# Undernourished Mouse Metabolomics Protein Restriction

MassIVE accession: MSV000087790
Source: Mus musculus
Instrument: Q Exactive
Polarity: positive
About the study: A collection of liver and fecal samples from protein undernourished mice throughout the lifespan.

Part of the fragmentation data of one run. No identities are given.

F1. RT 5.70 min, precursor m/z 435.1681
55.0545 (15), 67.0543 (13), 69.0699 (13), 79.0542 (14), 81.0698 (18), 91.0543 (15), 93.0699 (10), 95.0853 (12), 97.0646 (13), 99.0806 (12), 105.0698 (12), 107.0494 (11), 107.0857 (15), 109.1009 (10), 119.0851 (7), 121.1014 (12), 123.0802 (8), 131.0858 (8), 133.1010 (13), 135.1161 (8), 145.1008 (9), 219.1730 (7), 257.0430 (15), 258.0500 (8), 286.0477 (9), 287.0557 (9), 310.1732 (7), 435.1672 (100)

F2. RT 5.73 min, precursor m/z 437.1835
55.0545 (7), 67.0543 (13), 69.0699 (9), 79.0542 (11), 81.0698 (14), 84.0808 (4), 91.0543 (5), 93.0698 (8), 95.0491 (6), 95.0855 (10), 97.0648 (5), 99.0806 (6), 105.0698 (12), 107.0854 (12), 109.0649 (6), 109.1012 (5), 119.0855 (8), 121.0650 (5), 121.1011 (8), 133.1005 (6), 145.1010 (7), 146.0926 (5), 149.1332 (6), 159.1161 (4), 195.0285 (6), 249.1831 (4), 406.1226 (4), 437.1827 (100)

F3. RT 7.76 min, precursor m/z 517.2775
69.0698 (40), 81.0699 (77), 93.0696 (89), 95.0855 (100), 119.0854 (49), 123.1166 (58), 126.0226 (50), 160.1342 (48), 162.0206 (50), 249.9871 (49)

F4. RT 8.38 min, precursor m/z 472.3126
62.0666 (5), 67.0541 (6), 69.0702 (7), 71.0854 (9), 81.0701 (8), 89.0596 (7), 129.9994 (7), 378.0334 (7), 397.3946 (6), 472.3094 (100)
